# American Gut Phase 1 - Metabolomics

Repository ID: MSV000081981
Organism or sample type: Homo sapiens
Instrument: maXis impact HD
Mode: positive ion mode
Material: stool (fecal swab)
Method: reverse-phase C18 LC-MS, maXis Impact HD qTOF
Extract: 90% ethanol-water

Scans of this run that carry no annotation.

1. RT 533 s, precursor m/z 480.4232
436.3603 <6>
435.3541 <4>
355.2692 <3>
346.2416 <4>
309.8804 <3>
277.2033 <5>
272.8239 <3>
268.1810 <6>
268.1263 <5>
267.1734 <13>
267.1504 <4>
255.0408 <4>
213.8978 <3>
189.1130 <3>
177.1643 <5>
165.0950 <4>
100.9900 <7>
99.0816 <3>
98.9844 <100>
87.0449 <4>
83.0862 <3>

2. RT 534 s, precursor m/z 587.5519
587.5477 <100>
586.0472 <52>
585.4803 <27>
585.4426 <13>
585.3778 <6>
584.5250 <8>
558.0152 <34>
534.3953 <6>
475.9941 <12>
457.3411 <6>
427.3307 <7>
413.9802 <6>
391.2163 <9>
377.2167 <6>
353.3372 <7>
345.3646 <7>
331.9481 <6>
289.1653 <13>
288.9351 <7>
285.9613 <6>
279.1732 <7>
268.9263 <8>
265.2738 <7>
263.9539 <10>
257.1994 <10>
252.9250 <6>
250.0193 <8>
243.1754 <7>
234.1827 <8>
175.1355 <12>
143.0875 <7>
133.0855 <7>
125.9916 <7>
125.1275 <8>
121.0983 <7>
87.0448 <22>

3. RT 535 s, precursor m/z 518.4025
516.3992 <12>
516.3300 <16>
516.1941 <7>
515.3574 <43>
511.6602 <6>
479.3437 <6>
475.2970 <10>
473.2935 <9>
462.3555 <6>
459.3821 <7>
435.3556 <26>
377.2101 <11>
361.0336 <7>
271.1673 <12>
267.1769 <9>
225.0450 <6>
153.0894 <8>
121.1004 <7>
116.9983 <9>
98.9845 <57>
84.0448 <100>
83.0637 <17>

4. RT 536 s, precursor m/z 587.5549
586.0450 <64>
585.4722 <99>
585.4055 <19>
584.3625 <16>
559.0274 <19>
558.0211 <100>
557.8939 <13>
552.3400 <17>
549.5223 <11>
527.4044 <13>
496.0035 <12>
494.0072 <20>
433.9731 <14>
394.9529 <12>
378.2035 <15>
377.2283 <16>
373.9651 <12>
333.1824 <14>
332.0044 <15>
315.2458 <12>
307.1262 <14>
263.9493 <11>
262.1744 <15>
245.9360 <11>
243.9278 <15>
233.1699 <15>
214.2471 <14>
199.1304 <18>
182.9771 <12>
175.1292 <33>
173.1142 <15>
163.1540 <12>
138.0621 <20>
118.0904 <21>
117.0917 <69>
85.1034 <17>

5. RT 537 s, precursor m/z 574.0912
572.4265 <9>
572.0396 <25>
571.4317 <17>
570.7151 <27>
557.4766 <9>
539.4380 <11>
515.4053 <9>
505.7415 <9>
490.0073 <18>
367.2784 <13>
355.2361 <9>
344.9510 <10>
329.2427 <12>
312.2903 <9>
311.2924 <21>
298.2501 <10>
291.2180 <13>
273.1868 <35>
253.8454 <10>
244.1662 <13>
241.9827 <10>
233.1790 <27>
215.1446 <12>
203.1301 <9>
199.1388 <9>
195.1516 <11>
193.1689 <9>
175.1339 <43>
165.0929 <9>
157.1063 <24>
146.1148 <9>
137.1059 <11>
118.0995 <27>
117.0926 <100>
89.0618 <9>
81.0720 <10>

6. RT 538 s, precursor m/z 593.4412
593.4397 <100>
591.4522 <9>
591.3361 <8>
590.4014 <42>
566.2913 <11>
457.3735 <7>
446.3089 <11>
434.6935 <11>
429.2806 <7>
397.3159 <7>
387.3459 <9>
356.0328 <8>
355.0631 <9>
338.2650 <9>
312.7358 <14>
310.3095 <47>
309.3256 <7>
299.0619 <9>
290.2543 <9>
275.0962 <11>
273.1340 <11>
255.1535 <7>
254.2829 <8>
247.0581 <11>
237.1578 <10>
231.1708 <9>
178.1122 <11>
175.1362 <11>
173.0699 <7>
167.0960 <10>
138.0639 <8>
117.0948 <21>
101.0965 <12>
99.0771 <10>
98.9847 <12>
85.1041 <8>

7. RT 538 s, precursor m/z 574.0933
572.4752 <12>
572.0165 <12>
561.3586 <8>
532.1788 <8>
485.3746 <13>
461.3582 <7>
397.3748 <8>
371.2377 <10>
360.2404 <8>
333.1946 <8>
311.2936 <10>
309.2275 <8>
302.0967 <8>
299.7389 <11>
292.2136 <9>
291.2230 <13>
273.2004 <8>
259.0957 <7>
244.1676 <8>
242.9475 <7>
233.1743 <36>
224.9391 <12>
215.1481 <16>
205.1620 <13>
204.1536 <12>
186.1257 <27>
185.1146 <10>
176.1377 <9>
175.1319 <38>
173.1353 <8>
118.0944 <10>
117.0911 <100>
115.0748 <20>
101.0943 <20>
97.0615 <8>
81.0289 <26>

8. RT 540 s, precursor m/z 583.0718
581.5514 <18>
581.4120 <12>
580.5472 <14>
579.5416 <13>
558.0133 <23>
545.3697 <14>
447.2958 <12>
393.9679 <16>
348.9529 <13>
326.2870 <11>
324.2935 <16>
311.2886 <11>
310.3135 <11>
302.2100 <22>
282.2792 <23>
276.2173 <13>
273.1811 <13>
244.1695 <39>
233.1771 <11>
215.1383 <23>
213.1565 <15>
186.1237 <37>
175.1333 <34>
169.1228 <14>
157.1082 <13>
117.0909 <100>
101.1003 <11>
98.9851 <11>
81.0309 <59>
77.0611 <11>

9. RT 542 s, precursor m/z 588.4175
586.0478 <100>
585.9938 <11>
585.4715 <17>
585.4200 <12>
570.5363 <11>
558.0105 <68>
545.3370 <10>
483.2713 <11>
475.9971 <14>
447.1132 <11>
413.9688 <11>
407.3093 <10>
393.9805 <18>
391.3428 <10>
355.0633 <12>
345.3525 <11>
333.2046 <10>
311.9448 <12>
309.9530 <12>
275.0085 <10>
269.0323 <10>
265.9464 <16>
247.8292 <15>
244.1696 <11>
235.1892 <16>
233.1741 <20>
221.1441 <11>
203.1340 <17>
175.1313 <64>
175.1010 <10>
166.9210 <11>
157.0994 <15>
145.0834 <10>
117.0892 <50>
99.0774 <13>
87.0447 <36>

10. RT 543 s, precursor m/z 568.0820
566.5710 <29>
565.5663 <74>
328.3373 <5>
327.3401 <10>
312.3187 <4>
311.3151 <18>
310.3103 <100>
309.3267 <19>
300.3095 <6>
299.3059 <15>
283.2830 <19>
282.2793 <88>
281.2958 <18>
233.1724 <4>
175.1325 <7>
117.0910 <10>

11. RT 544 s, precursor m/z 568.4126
566.5705 <44>
565.5669 <81>
327.3385 <17>
312.3195 <3>
311.3131 <28>
310.3112 <100>
309.3253 <12>
300.3095 <4>
299.3079 <19>
283.2829 <27>
282.2796 <98>
281.2955 <23>
233.1772 <6>
175.1338 <9>
117.0907 <14>

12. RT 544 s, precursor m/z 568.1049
566.5710 <34>
566.5079 <3>
565.5652 <60>
328.3409 <4>
327.3369 <18>
311.3141 <27>
310.3123 <100>
309.3293 <12>
300.3098 <5>
299.3061 <19>
283.2816 <19>
282.2800 <99>
281.2973 <11>
233.1769 <4>
175.1365 <7>
146.1119 <4>
117.0916 <7>

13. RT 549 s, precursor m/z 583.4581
583.4559 <100>
581.8040 <4>
581.3848 <6>
580.5571 <10>
558.0137 <11>
544.8862 <5>
536.5236 <6>
433.9886 <4>
409.7744 <5>
393.9676 <8>
389.2709 <7>
389.2360 <5>
356.0849 <7>
352.9445 <5>
333.1017 <5>
325.2911 <5>
314.7414 <4>
280.2664 <7>
267.9398 <4>
263.1296 <4>
257.1729 <4>
243.1622 <6>
221.1582 <5>
204.1448 <4>
198.9160 <4>
177.0935 <6>
176.9985 <4>
175.1336 <10>
157.1187 <4>
152.1532 <5>
146.0068 <4>
133.0430 <4>
117.0900 <20>
102.0655 <4>
101.0578 <4>
85.1001 <4>

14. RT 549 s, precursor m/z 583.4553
583.4548 <100>
581.9106 <2>
581.5618 <7>
581.4457 <3>
581.3970 <3>
566.5366 <3>
511.7213 <2>
511.3449 <3>
505.1355 <2>
485.3391 <2>
478.2918 <3>
475.9989 <2>
421.3589 <2>
408.2648 <2>
331.9586 <3>
317.8966 <2>
285.2843 <2>
282.2753 <3>
250.1160 <3>
248.1648 <3>
233.1679 <2>
212.1645 <3>
204.9857 <2>
195.1483 <3>
191.1840 <2>
175.1328 <14>
157.1225 <2>
155.1042 <4>
149.1084 <3>
146.1129 <4>
141.1268 <2>
139.1478 <2>
118.0945 <6>
117.0910 <9>
98.0612 <2>
81.0285 <2>

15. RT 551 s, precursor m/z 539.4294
539.4272 <100>
537.5372 <46>
537.2818 <6>
537.2395 <4>
536.5747 <8>
536.5333 <4>
479.3232 <3>
463.4180 <3>
455.8708 <3>
437.3658 <3>
435.3783 <4>
385.1858 <3>
355.0684 <3>
330.8387 <3>
329.1552 <3>
311.2914 <4>
299.3038 <24>
284.2927 <6>
283.2802 <15>
282.2808 <59>
281.2930 <5>
256.2699 <4>
255.2054 <3>
254.2413 <3>
244.9916 <3>
223.0596 <3>
198.9136 <3>
177.1139 <3>
175.1380 <3>
161.1342 <3>
125.1347 <4>
117.0879 <3>
115.0705 <3>
101.0989 <4>
98.9850 <3>
87.0430 <18>

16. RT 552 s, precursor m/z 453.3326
453.3311 <100>
451.3873 <5>
451.2127 <7>
433.3506 <4>
423.4060 <5>
395.2393 <6>
393.2248 <5>
369.2011 <6>
301.1716 <8>
289.1991 <8>
283.1674 <6>
267.1779 <6>
235.0459 <5>
221.1401 <6>
219.1144 <5>
187.0328 <32>
175.1263 <7>
116.9920 <8>
98.9850 <92>
85.1028 <5>

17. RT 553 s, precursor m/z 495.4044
495.4018 <10>
493.5558 <5>
493.3143 <4>
475.3935 <5>
458.3408 <3>
457.3429 <10>
436.3640 <8>
435.3585 <31>
433.3398 <4>
424.8203 <5>
384.9984 <4>
332.2130 <3>
315.3083 <4>
301.2369 <3>
297.1427 <4>
291.8181 <4>
275.0896 <3>
267.1746 <12>
229.1566 <5>
205.0493 <5>
190.0980 <6>
187.0338 <4>
163.0718 <3>
151.1118 <5>
149.0948 <4>
135.1176 <9>
116.9927 <26>
100.9856 <4>
98.9850 <100>
91.0195 <5>

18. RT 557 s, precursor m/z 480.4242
477.4512 <5>
465.3726 <7>
437.3797 <8>
436.3655 <8>
435.3629 <17>
425.4049 <5>
422.2661 <6>
418.3299 <7>
418.2996 <6>
397.3474 <10>
311.1391 <9>
303.1877 <6>
283.2242 <9>
283.1750 <14>
275.2392 <7>
269.1698 <5>
267.1744 <10>
244.2406 <10>
227.1966 <6>
226.2071 <9>
208.0115 <8>
207.1021 <9>
151.0797 <7>
133.0546 <9>
109.1012 <7>
100.9871 <8>
98.9843 <100>
89.0637 <10>
80.9700 <9>

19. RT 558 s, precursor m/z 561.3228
561.3219 <100>
559.5709 <8>
559.5237 <8>
559.4611 <12>
559.3835 <96>
559.3329 <12>
559.3031 <12>
545.2952 <7>
541.5541 <7>
531.3262 <9>
516.3319 <11>
516.1551 <9>
515.3239 <26>
463.3520 <6>
447.3424 <8>
411.2780 <6>
394.3690 <7>
328.8725 <12>
327.3274 <10>
310.3123 <64>
309.3249 <8>
283.2834 <23>
282.2781 <45>
281.2934 <13>
251.1822 <9>
227.2065 <9>
215.1605 <10>
175.1470 <9>
165.0967 <6>
126.0840 <7>
125.0915 <6>
124.0879 <37>
98.9846 <17>
87.0425 <9>
87.0183 <9>
84.0442 <9>

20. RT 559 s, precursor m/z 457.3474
457.3439 <100>
455.3585 <3>
455.3162 <3>
454.3942 <3>
439.3185 <4>
432.0314 <3>
413.2851 <4>
400.3542 <3>
359.3537 <4>
289.1573 <3>
282.1752 <5>
255.1155 <3>
209.0334 <4>
206.1925 <4>
187.0374 <4>

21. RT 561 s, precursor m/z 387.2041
387.2011 <100>
385.2923 <27>
385.2538 <48>
371.2220 <7>
369.2819 <6>
341.2009 <11>
340.3236 <5>
302.9687 <11>
283.1495 <6>
221.0968 <6>
217.1799 <6>
193.1226 <9>
113.1310 <12>

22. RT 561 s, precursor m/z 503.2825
503.2824 <100>
501.4075 <5>
501.3446 <16>
501.2558 <6>
500.4347 <8>
487.4019 <6>
483.3642 <8>
459.2798 <5>
458.2778 <5>
457.2720 <12>
432.3709 <5>
414.0641 <5>
389.3396 <6>
384.3129 <10>
235.7554 <6>
233.2074 <7>
178.1716 <6>
175.1477 <7>
137.0100 <6>
133.0857 <8>
88.0797 <12>
85.1013 <16>
81.0689 <5>
79.9586 <12>

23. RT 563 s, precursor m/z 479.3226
479.3277 <26>
435.3575 <5>
268.1767 <5>
267.1738 <11>
124.9383 <3>
116.9943 <3>
98.9841 <100>

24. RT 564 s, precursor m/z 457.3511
455.4398 <61>
455.3301 <73>
455.2785 <58>
455.2176 <73>
449.4209 <73>
412.2754 <55>
289.1426 <70>
173.1117 <52>
171.0152 <100>
151.0764 <88>

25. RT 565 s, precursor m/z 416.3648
416.3634 <100>
414.3753 <5>
414.2884 <4>
414.2207 <4>
391.9867 <4>
386.3825 <3>
378.2053 <3>
289.2403 <4>
277.2198 <4>
272.1441 <4>
237.1389 <3>
219.1419 <5>
205.1244 <3>
192.1061 <8>
191.1084 <16>
190.0980 <4>
177.0879 <6>
164.9199 <4>
163.0808 <4>
152.0845 <10>
151.0772 <79>
150.0685 <11>
149.0947 <5>
124.0904 <3>
123.0814 <4>
122.0739 <3>
121.1045 <3>
119.0857 <7>
111.0426 <3>
98.1062 <3>
97.0994 <2>
80.9461 <5>

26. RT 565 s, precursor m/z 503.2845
503.2823 <100>
501.3873 <7>
501.3477 <7>
501.3019 <10>
500.5067 <5>
459.3296 <4>
457.2809 <4>
411.2689 <4>
398.8698 <3>
321.3170 <4>
215.1270 <4>
199.1181 <7>
198.1184 <3>
98.9836 <3>

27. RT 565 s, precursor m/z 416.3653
416.3640 <100>
414.3816 <4>
414.2924 <6>
401.3437 <3>
399.3166 <3>
373.3184 <2>
355.9167 <5>
243.1412 <3>
225.1308 <3>
220.1458 <3>
219.1305 <3>
214.1608 <3>
206.1265 <4>
205.1239 <6>
202.1673 <2>
202.1100 <3>
201.1666 <4>
192.1080 <3>
191.1063 <18>
190.8755 <4>
178.1011 <3>
176.0810 <5>
153.0860 <3>
153.0575 <2>
152.0779 <10>
151.0761 <81>
151.0527 <3>
150.0665 <20>
133.0855 <5>
120.0902 <11>
119.0867 <18>

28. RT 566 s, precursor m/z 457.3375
457.3407 <100>
455.3186 <5>
421.2692 <8>
413.3548 <12>
412.2668 <7>
411.2864 <5>
403.2979 <6>
328.3021 <7>
203.0892 <6>
133.1049 <6>

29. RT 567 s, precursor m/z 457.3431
457.3394 <100>
455.3311 <9>
454.8619 <4>
454.4348 <6>
454.4030 <6>
454.3318 <4>
436.4238 <6>
419.3585 <5>
413.2617 <6>
353.2252 <6>
310.0686 <5>
289.1825 <6>
231.0778 <5>
225.0551 <5>
198.1478 <5>
188.0475 <8>
187.0312 <7>
177.0772 <5>
171.0116 <5>
138.0049 <5>
113.0590 <7>

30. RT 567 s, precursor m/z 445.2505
443.3314 <100>
443.2581 <15>
427.3718 <22>
399.3610 <15>
399.2361 <92>
373.9797 <15>
305.2447 <14>
273.1286 <11>
246.1579 <33>
233.1663 <30>
229.2167 <18>
221.1354 <16>
179.1118 <16>
175.0475 <19>
152.8276 <11>
149.0234 <16>
135.1106 <13>
119.0896 <19>
107.0689 <15>
81.0681 <12>

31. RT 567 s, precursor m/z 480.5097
480.5119 <100>
465.2234 <3>
460.4118 <3>
437.3613 <5>
435.3578 <4>
432.3560 <5>
331.2086 <7>
329.1517 <4>
312.2899 <4>
311.1371 <7>
310.1157 <4>
267.1654 <8>
256.2613 <8>
254.0796 <3>
253.2440 <4>
249.1493 <4>
228.2344 <11>
207.1147 <7>
145.0486 <6>
139.1517 <5>
118.9966 <4>
117.0947 <11>
116.9941 <5>
100.9895 <4>
98.9841 <30>
84.0951 <5>

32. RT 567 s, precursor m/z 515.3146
515.3136 <100>
513.4980 <36>
513.4651 <16>
513.4042 <26>
513.3658 <27>
513.2529 <15>
512.5101 <28>
483.3245 <12>
471.4199 <10>
471.3719 <11>
470.3490 <10>
468.3725 <19>
436.3850 <10>
435.3487 <13>
398.8069 <13>
336.7909 <13>
329.2068 <9>
328.2084 <11>
283.2666 <22>
274.9111 <10>
267.1652 <10>
262.2563 <15>
254.1436 <16>
178.9614 <12>
176.9674 <37>
103.0786 <16>
98.9833 <60>
84.0435 <36>
84.0143 <14>
80.0485 <13>

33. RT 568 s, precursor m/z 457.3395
457.3385 <100>
455.4255 <7>
455.3531 <7>
455.3308 <6>
454.4202 <5>
395.3196 <5>
315.2181 <4>
200.9765 <4>
184.0943 <6>
119.0801 <4>

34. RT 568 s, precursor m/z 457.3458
457.3413 <100>
455.7533 <5>
455.4056 <5>
455.2947 <5>
441.3360 <4>
415.2087 <5>
340.2792 <8>
291.2217 <7>
289.1548 <12>
258.1630 <6>
165.0891 <6>
154.0082 <8>
129.0698 <6>

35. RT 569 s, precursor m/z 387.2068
387.2011 <100>
385.3536 <4>
385.2869 <8>
385.2426 <14>
385.1846 <5>
371.2288 <4>
341.1979 <17>
339.3242 <3>
339.1133 <4>
321.3127 <4>
283.2659 <3>
229.1888 <4>
224.2392 <4>
214.0277 <5>
151.1145 <7>
133.1034 <5>
89.0483 <3>

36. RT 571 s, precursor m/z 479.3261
479.3220 <50>
471.8562 <4>
436.3628 <9>
435.3596 <9>
268.1774 <4>
267.1718 <18>
124.9408 <6>
116.9945 <4>
98.9845 <100>
87.0439 <4>

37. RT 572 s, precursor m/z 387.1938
387.1993 <100>
385.3693 <6>
385.3452 <5>
385.2933 <14>
385.2594 <37>
385.1957 <5>
371.2334 <4>
370.2904 <4>
341.2012 <6>
283.1521 <4>
281.0330 <4>
245.0765 <4>
227.2174 <5>
197.1008 <5>

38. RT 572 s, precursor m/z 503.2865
503.2823 <100>
501.3757 <6>
501.3351 <11>
500.3914 <4>
500.3633 <4>
459.2656 <4>
458.2773 <5>
457.2735 <17>
447.2667 <5>
411.2718 <4>
399.2321 <6>
373.2066 <4>
357.1986 <7>
333.2798 <5>
303.1113 <5>
247.1687 <4>
140.1533 <5>
133.0827 <4>
107.0822 <6>
98.9852 <9>
87.0557 <4>
82.9430 <9>

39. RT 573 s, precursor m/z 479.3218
479.3252 <65>
476.2984 <3>
459.2113 <3>
435.3602 <19>
311.1325 <5>
267.1708 <22>
116.9928 <5>
98.9847 <100>
98.9497 <4>

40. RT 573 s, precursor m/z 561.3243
561.3275 <100>
559.5236 <15>
559.3848 <94>
558.3304 <5>
529.1774 <3>
516.5554 <3>
516.3206 <5>
515.6806 <6>
515.3279 <5>
513.3471 <4>
504.3416 <6>
503.3349 <7>
481.2666 <5>
460.2361 <5>
437.3602 <5>
435.3578 <3>
411.0721 <7>
333.2888 <4>
327.3361 <7>
310.3096 <36>
309.3314 <20>
299.3036 <5>
291.2126 <5>
282.2768 <17>
281.2944 <9>
230.1406 <7>
130.0868 <5>
126.0909 <6>
124.0895 <31>
98.9848 <4>
82.9458 <6>
